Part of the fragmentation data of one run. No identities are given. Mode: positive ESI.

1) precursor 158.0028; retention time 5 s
MZ: 55.9348 78.9971 84.9597 97.0075 106.9919 125.0024 128.9506 146.9612
relative abundance: 36 67 24 381 425 999 41 28

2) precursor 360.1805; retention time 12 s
MZ: 84.9597 105.0334 163.0752 232.9281 250.9397 296.8716 310.8777 313.8770 314.8814 318.9044 332.8925 336.9142 337.9129 351.8682
relative abundance: 42 122 276 109 31 175 24 35 999 243 386 287 26 26

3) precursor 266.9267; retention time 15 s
MZ: 84.9597 95.0857 98.9754 116.9859 144.9809 158.9968 162.9912 171.9999 221.0338 234.9517 239.0446 242.9075 244.9357 248.9672
relative abundance: 301 96 349 155 112 206 108 103 108 781 252 230 231 999

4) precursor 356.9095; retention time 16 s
MZ: 57.0702 60.0561 64.9781 69.0704 84.9600 90.9767 220.9349 254.2120 288.9223 320.8579 325.2129 327.1781 328.8921 334.7927
relative abundance: 28 65 22 22 21 999 625 26 195 20 88 82 21 32

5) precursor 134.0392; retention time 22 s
MZ: 56.9652 78.9972 84.9598 92.9497 93.0127 97.0076 102.0129 102.9703 110.9600 111.0233 120.0236 120.9808 125.0025 134.0392
relative abundance: 72 68 995 125 47 465 67 245 34 791 999 102 76 463

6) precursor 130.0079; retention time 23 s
MZ: 56.9652 60.9581 78.9972 84.9598 87.0041 88.9526 97.0076 102.0218 102.9702 106.9631 107.0008 120.0236 124.9737 130.0078
relative abundance: 53 43 110 110 58 650 999 36 26 150 26 253 69 34

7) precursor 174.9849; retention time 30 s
MZ: 84.9598 92.9496 97.0076 102.9701 106.9920 125.0026 132.9028 154.9576 156.9745 158.0029 161.9581 163.9628 172.9679 174.9850
relative abundance: 164 61 205 40 405 969 37 75 68 252 63 310 112 999

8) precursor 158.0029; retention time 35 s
MZ: 78.9972 97.0076 106.9920 125.0025 128.9506 158.0030
relative abundance: 73 391 428 999 21 20

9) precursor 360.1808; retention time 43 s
MZ: 84.9598 105.0335 163.0755 209.0487 296.8703 312.8804 314.8814 318.9044 319.9028 332.8940 336.9151 337.9102 341.8701 350.8716
relative abundance: 61 178 358 37 283 37 999 473 41 548 510 50 43 44

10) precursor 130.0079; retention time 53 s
MZ: 60.9581 78.9972 84.9598 87.0041 88.9526 97.0076 102.0219 106.9632 107.0008 113.9635 120.0237 124.9737 125.9611 130.0078
relative abundance: 47 111 64 83 595 999 26 137 26 31 246 67 22 32

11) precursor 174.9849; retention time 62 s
MZ: 84.9598 92.9496 97.0076 102.9702 106.9920 125.0026 154.9573 156.9745 158.0029 161.9580 163.9626 170.9629 172.9680 174.9850
relative abundance: 149 38 202 41 381 922 85 56 257 77 301 33 115 999

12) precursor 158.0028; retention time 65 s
MZ: 78.9971 97.0075 106.9919 125.0024 128.9505
relative abundance: 67 381 423 999 20

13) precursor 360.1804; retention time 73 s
MZ: 84.9597 105.0336 163.0754 199.0784 224.9403 232.9291 236.7755 290.8968 296.8706 314.8815 318.9042 324.8741 332.8927 336.9144
relative abundance: 31 164 334 32 31 37 32 48 269 999 520 42 464 362

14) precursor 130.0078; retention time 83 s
MZ: 56.9652 60.9581 78.9971 84.9597 87.0040 88.9526 97.0076 102.0218 106.9631 113.9635 120.0236 124.9736 125.9609 130.0077
relative abundance: 20 42 115 56 89 602 999 23 143 31 245 64 24 33

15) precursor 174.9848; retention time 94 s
MZ: 78.9971 84.9597 92.9496 97.0075 106.9919 125.0025 154.9575 156.9739 158.0029 161.9583 163.9625 170.9633 172.9679 174.9849
relative abundance: 29 114 40 156 329 824 62 58 198 51 329 35 140 999

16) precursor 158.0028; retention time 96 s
MZ: 78.9971 97.0076 106.9919 125.0025 128.9507
relative abundance: 72 379 434 999 21

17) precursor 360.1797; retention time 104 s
MZ: 84.9599 105.0336 163.0753 262.9196 296.8720 313.8775 314.8817 318.9048 320.8791 332.8936 333.8791 336.8781 336.9148 341.8725
relative abundance: 41 63 282 45 235 45 999 357 59 404 40 43 350 46

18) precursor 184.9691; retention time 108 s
MZ: 84.9598 102.9702 116.0020 117.9796 120.9809 125.0596 125.9862 134.0125 143.9968 153.0546 162.0074 174.9849 184.9694
relative abundance: 999 242 23 22 77 35 77 26 257 62 151 232 757

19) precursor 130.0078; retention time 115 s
MZ: 56.9652 60.9580 78.9972 84.9598 87.0041 88.9526 97.0076 102.0220 106.9631 113.9636 120.0236 124.9737 125.9608 130.0078
relative abundance: 21 38 121 52 122 635 999 22 156 42 253 65 22 34

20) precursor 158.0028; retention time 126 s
MZ: 78.9971 97.0075 106.9918 125.0024
relative abundance: 72 374 422 999

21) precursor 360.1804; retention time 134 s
MZ: 105.0336 163.0755 232.9283 290.8978 296.8712 308.9076 314.8815 318.9039 319.9034 329.8890 332.8932 334.8826 336.9140 350.8649
relative abundance: 155 333 58 82 191 87 999 651 90 56 399 65 577 63

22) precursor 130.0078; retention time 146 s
MZ: 60.9581 68.9524 78.9972 84.9598 87.0041 88.9526 96.0093 97.0076 102.0130 106.9631 113.9637 120.0236 124.9738 130.0079
relative abundance: 48 22 118 37 230 616 23 999 23 142 74 244 65 30

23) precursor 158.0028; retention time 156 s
MZ: 78.9971 97.0076 106.9919 125.0025
relative abundance: 73 384 429 999

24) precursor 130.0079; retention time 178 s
MZ: 60.9581 68.9524 78.9972 84.9598 86.0259 87.0041 88.9527 96.0093 97.0076 106.9632 113.9637 120.0236 124.9738 130.0081
relative abundance: 47 25 112 27 24 329 640 33 999 150 109 274 64 33

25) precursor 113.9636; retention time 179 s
MZ: 56.9653 60.9581 62.0241 71.0294 72.9374 80.0345 81.0145 84.9598 90.0196 90.9477 100.0243 102.9702 108.9584 113.9637
relative abundance: 35 26 31 999 243 202 41 189 31 100 44 41 28 30

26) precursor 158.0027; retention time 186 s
MZ: 78.9971 97.0076 106.9919 125.0024
relative abundance: 78 379 440 999

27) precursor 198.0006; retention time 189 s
MZ: 84.9598 97.0076 106.9919 125.0025 156.9743 158.0028 174.9849 175.9554 175.9839 176.0131 179.9901 184.9607 198.0008
relative abundance: 41 22 60 149 70 82 999 42 23 42 44 32 374

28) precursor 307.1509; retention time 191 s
MZ: 84.9596 144.8245 220.9072 242.9059 256.9056 265.9103 272.9041 274.9142 281.8956 284.9322 290.9020 295.8957 304.8998 307.1507
relative abundance: 91 20 27 21 21 24 43 29 22 23 121 87 111 999

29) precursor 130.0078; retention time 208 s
MZ: 60.9581 68.9524 77.9987 78.9972 87.0041 88.9526 95.0309 96.0093 97.0076 106.9631 113.9637 120.0236 124.9737 130.0079
relative abundance: 42 39 33 114 446 576 30 41 999 135 155 268 66 34

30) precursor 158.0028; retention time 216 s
MZ: 78.9971 97.0076 106.9919 125.0025 158.0028
relative abundance: 74 390 445 999 21

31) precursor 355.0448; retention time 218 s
MZ: 60.0117 90.9766 107.9699 232.9285 244.1438 290.8958 308.9073 314.8776 318.8789 320.8857 332.8813 355.0448
relative abundance: 8 14 9 11 12 106 116 21 15 17 18 999

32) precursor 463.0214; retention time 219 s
MZ: 58.9608 59.9791 86.0328 152.8937 333.0629 360.8504 385.0486 388.8451 406.8548 416.8409 417.0152 434.8542 435.0236
relative abundance: 70 44 50 55 82 280 121 567 303 405 999 111 485

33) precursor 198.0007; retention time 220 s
MZ: 84.9598 97.0076 106.9919 125.0025 156.9743 158.0028 174.9849 175.9554 175.9840 176.0133 179.9901 184.9604 198.0008
relative abundance: 52 34 107 235 80 131 999 51 26 77 44 34 404

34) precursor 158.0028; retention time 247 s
MZ: 78.9971 97.0075 106.9919 125.0024
relative abundance: 74 382 437 999

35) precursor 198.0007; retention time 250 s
MZ: 74.9311 84.9597 97.0076 106.9919 125.0025 156.9743 158.0029 174.9849 175.9555 175.9839 176.0133 179.9903 184.9605 198.0008
relative abundance: 21 56 50 172 362 80 200 999 68 26 112 49 42 402

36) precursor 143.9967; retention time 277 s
MZ: 56.9652 62.9294 70.0128 79.0180 81.0144 84.9597 88.0231 97.0076 102.9702 120.0235 120.9807 121.9661 122.0191
relative abundance: 88 27 93 596 27 999 289 29 189 112 67 168 76

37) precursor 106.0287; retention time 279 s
MZ: 56.9653 64.9276 64.9551 74.0080 78.9972 83.0130 84.0151 84.9598 88.9526 92.0182 95.0492 97.0076 102.9705
relative abundance: 138 89 999 21 46 498 24 159 20 274 24 478 20

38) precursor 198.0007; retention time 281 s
MZ: 74.9311 84.9598 97.0075 106.9919 125.0025 156.9744 158.0029 174.9849 175.9552 175.9837 176.0133 179.9900 184.9606 198.0008
relative abundance: 34 68 77 265 578 70 312 999 80 26 178 49 46 410

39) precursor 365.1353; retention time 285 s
MZ: 206.9288 212.0524 222.1058 224.9397 232.9271 243.0986 300.8841 300.9150 318.9045 336.8649 336.9152 346.8993 354.8755 365.1359
relative abundance: 162 26 28 108 37 39 90 44 36 49 92 109 101 999

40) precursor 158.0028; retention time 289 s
MZ: 78.9971 97.0075 102.0913 106.9919 125.0024
relative abundance: 71 383 27 426 999

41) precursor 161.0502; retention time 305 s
MZ: 56.9652 72.0809 84.9598 97.0076 102.9703 113.9636 116.0019 120.9808 127.0066 131.9743 134.0128 138.0341 143.9968 161.0500
relative abundance: 44 73 995 46 202 60 48 86 45 40 58 999 79 220

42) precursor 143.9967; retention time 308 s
MZ: 56.9652 62.9294 70.0128 79.0180 81.0144 84.9597 88.0231 97.0076 102.9702 103.9555 120.0235 120.9807 121.9661 122.0192
relative abundance: 118 44 158 999 43 997 445 31 200 30 116 66 289 84

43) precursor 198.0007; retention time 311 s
MZ: 74.9311 84.9597 97.0076 106.9919 125.0025 133.9679 156.9742 158.0029 174.9848 175.9554 176.0133 179.9900 184.9606 198.0008
relative abundance: 53 86 105 340 790 53 63 465 999 99 254 42 59 436

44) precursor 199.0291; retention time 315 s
MZ: 74.0966 78.9971 84.9597 97.0075 106.9919 125.0025 128.9507 158.0029 174.9849 175.9553 175.9842 176.0132 176.9807 184.9605
relative abundance: 32 33 89 145 423 999 22 533 232 68 23 300 80 44

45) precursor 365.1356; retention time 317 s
MZ: 84.9598 173.8382 188.9181 206.9290 224.9398 282.9054 300.8840 300.9144 306.6836 324.8895 336.8636 346.9000 354.8766 365.1360
relative abundance: 41 26 30 137 140 60 118 42 28 30 31 111 105 999

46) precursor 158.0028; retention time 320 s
MZ: 78.9971 97.0075 106.9919 125.0024 158.0029
relative abundance: 71 392 405 999 20

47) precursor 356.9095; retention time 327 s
MZ: 84.9598 90.9766 211.1329 220.9347 250.8411 271.0988 278.0504 288.9212 292.8948 310.9052 313.9022 314.8757 320.8571 338.8682
relative abundance: 31 999 32 586 25 30 27 254 45 43 23 24 56 33

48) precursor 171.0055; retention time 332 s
MZ: 72.0446 84.9598 87.9558 88.9526 89.0709 97.0075 106.9631 120.0236 124.9736 129.9794 130.0079 147.9898 148.0182 148.9771
relative abundance: 46 41 24 999 74 122 224 70 105 25 113 63 184 27

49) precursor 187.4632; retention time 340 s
MZ: 84.9598 86.9557 88.0216 102.9703 120.9809 125.9862 143.9968 154.9575 162.0070 163.9626 164.9613 172.9679 173.9668 175.9558
relative abundance: 999 30 42 170 103 239 379 140 33 613 68 208 40 36

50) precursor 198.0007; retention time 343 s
MZ: 74.9311 84.9597 97.0076 106.9919 125.0025 133.9679 156.9744 158.0029 163.9625 174.9849 175.9554 176.0134 184.9605 198.0010
relative abundance: 98 129 148 439 999 83 69 502 71 982 115 298 62 424

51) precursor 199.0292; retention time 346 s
MZ: 74.0967 74.9310 78.9971 84.9598 97.0076 106.9919 125.0025 158.0029 163.9628 174.9849 175.9555 176.0133 176.9808 184.9607
relative abundance: 43 31 34 98 150 437 999 508 30 141 70 281 72 39

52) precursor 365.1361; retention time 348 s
MZ: 84.9599 85.1008 147.9732 206.9293 224.9397 226.1651 232.9269 282.9041 300.8843 336.8680 346.8977 354.8712 365.1358
relative abundance: 27 38 38 141 204 38 40 144 74 35 63 68 999

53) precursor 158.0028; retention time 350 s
MZ: 78.9971 84.9597 97.0076 102.0912 106.9919 125.0025 128.0191
relative abundance: 64 27 375 21 410 999 21

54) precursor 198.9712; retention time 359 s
MZ: 56.9653 74.0967 74.9311 78.9970 84.9598 97.0076 106.9919 125.0025 158.0029 174.9849 175.9557 176.0134 176.9807 184.9609
relative abundance: 26 54 31 28 81 145 411 999 519 123 65 286 52 40

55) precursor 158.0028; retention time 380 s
MZ: 74.9311 78.9972 84.9597 90.9766 97.0076 102.0913 106.9919 125.0025 128.0193 148.0185
relative abundance: 25 63 45 41 386 40 395 999 31 20

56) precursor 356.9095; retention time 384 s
MZ: 90.9767 220.9349 288.9223 292.8965 309.9054 320.8596 338.8714
relative abundance: 999 682 269 30 31 42 21

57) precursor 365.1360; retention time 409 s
MZ: 57.0704 78.0056 168.0786 188.9184 206.9286 224.9400 232.9273 250.9388 264.0341 282.9045 300.8835 300.9162 354.8771 365.1364
relative abundance: 35 31 32 55 248 219 50 44 42 196 120 131 65 999

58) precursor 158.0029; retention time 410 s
MZ: 56.9652 74.9311 76.9282 78.9972 84.9598 90.9767 97.0077 102.0914 106.9920 125.0026 128.0193 128.9510 146.0299 148.0189
relative abundance: 33 68 34 57 106 118 382 102 378 999 93 22 22 24

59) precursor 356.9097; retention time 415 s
MZ: 90.9766 220.9348 288.9219 320.8590 338.3408
relative abundance: 999 608 229 24 22

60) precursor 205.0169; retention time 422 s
MZ: 56.9653 84.9596 90.9767 97.9913 113.9638 116.0017 131.9743 161.9581 163.0276 179.9463 184.9406 191.9411 193.9460 200.9465
relative abundance: 278 118 120 216 999 158 456 196 106 123 102 116 680 53

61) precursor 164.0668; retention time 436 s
MZ: 56.9651 72.9374 82.0139 83.0604 84.9597 100.0243 101.0253 105.0335 107.0603 113.9638 118.0349 123.0403 131.9742 148.0871
relative abundance: 44 43 114 21 60 999 61 332 36 142 381 49 85 72

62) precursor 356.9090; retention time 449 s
MZ: 90.9766 220.9344 288.9214 320.8593
relative abundance: 999 605 285 49

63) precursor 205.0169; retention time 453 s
MZ: 56.9652 72.9374 90.9763 97.9911 113.9636 116.0017 131.9742 149.0233 154.9904 161.9569 184.9407 191.9414 193.9458 200.9472
relative abundance: 224 42 169 200 999 103 469 49 130 42 42 54 387 46

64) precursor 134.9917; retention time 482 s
MZ: 62.0243 64.9276 71.0294 72.0282 80.0345 83.0380 84.9599 91.0007 92.9495 94.0452 100.0058 102.9704 121.9566 123.9645
relative abundance: 76 133 999 29 249 237 237 151 25 30 144 31 25 83

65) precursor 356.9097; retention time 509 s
MZ: 90.9767 220.9347 288.9214 320.8589
relative abundance: 999 644 228 56

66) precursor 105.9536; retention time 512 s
MZ: 60.0448 64.0161 64.9276 64.9552 74.0550 83.0127 92.0181 95.0489 101.0240
relative abundance: 26 219 999 126 21 31 77 70 24

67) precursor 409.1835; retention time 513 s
MZ: 55.0548 57.0703 59.9907 89.0421 90.9765 116.0529 158.9641 172.1154 173.1188 204.0883 204.9572 220.9353 307.8371 335.1517
relative abundance: 36 436 148 28 185 730 25 999 36 230 25 37 22 25

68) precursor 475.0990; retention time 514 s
MZ: 57.0704 59.9907 60.9145 61.9866 65.9826 116.0527 118.0488 120.9807 172.1156 173.1183 174.1121 239.2137 475.1009
relative abundance: 402 141 58 60 55 910 120 59 999 307 109 66 500

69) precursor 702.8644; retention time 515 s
MZ: 59.0497 89.0597 90.9766 92.9601 158.9642 226.9520 362.9258 456.4776 472.6859 563.1279 683.6009
relative abundance: 38 64 553 37 655 999 146 41 40 48 47

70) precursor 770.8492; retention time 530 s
MZ: 89.8784 90.9766 158.9643 226.9515 362.9270 430.9124 544.7859 709.0698 709.2319
relative abundance: 36 494 472 999 137 44 37 39 36

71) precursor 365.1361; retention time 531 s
MZ: 57.0807 77.0384 80.9478 90.9767 92.9808 112.0807 113.1063 158.9639 160.9684 243.1004 295.2555 300.8843 301.8834 365.1359
relative abundance: 14 16 24 237 40 16 20 82 39 31 21 332 41 999

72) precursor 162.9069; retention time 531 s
MZ: 105.0336
relative abundance: 999

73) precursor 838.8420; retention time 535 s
MZ: 90.9768 158.9641 226.9515 362.9255 430.9126 447.1098 480.8517
relative abundance: 366 663 999 80 159 52 49

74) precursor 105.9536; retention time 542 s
MZ: 64.0161 64.9276
relative abundance: 287 999

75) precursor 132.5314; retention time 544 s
MZ: 62.9294 88.0043 89.0020 90.0008 90.9766 97.0096 98.0073 99.0061 103.9553 115.9642 116.9719 117.9594 118.9674 121.9662
relative abundance: 982 751 789 59 317 577 561 66 95 264 59 212 29 999

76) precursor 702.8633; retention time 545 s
MZ: 73.0472 90.9767 91.0574 158.9642 223.0647 225.0433 226.9517 285.0090 294.9389 299.0612 355.0694 359.0285 362.9271 430.9089
relative abundance: 21 478 94 576 38 21 999 32 39 36 50 50 153 20

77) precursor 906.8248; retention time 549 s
MZ: 90.9766 157.0823 158.9643 160.0360 205.0447 220.8871 223.0605 226.9519 263.3115 362.9279 371.9391 379.6914 430.9118 628.5297
relative abundance: 345 61 446 53 72 60 63 999 62 88 73 61 98 72

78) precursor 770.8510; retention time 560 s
MZ: 90.9766 158.9642 226.9516 294.9390 362.9251 430.9137
relative abundance: 351 556 999 33 112 35

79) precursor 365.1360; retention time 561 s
MZ: 75.9746 84.1098 90.9766 92.9808 129.9873 158.9643 160.9687 176.1464 218.2546 241.9543 243.1003 255.2770 300.8843 365.1364
relative abundance: 13 15 336 103 82 98 69 16 14 16 18 16 98 999

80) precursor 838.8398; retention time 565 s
MZ: 90.9765 102.9745 158.9641 214.9101 226.9516 252.2823 328.2746 362.9276 409.1171 430.9132
relative abundance: 415 29 426 26 999 24 25 184 26 123

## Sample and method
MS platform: Q Exactive
Study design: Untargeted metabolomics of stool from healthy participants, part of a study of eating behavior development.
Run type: standard
Method: C18 RP-UHPLC, Q Exactive, positive mode
Data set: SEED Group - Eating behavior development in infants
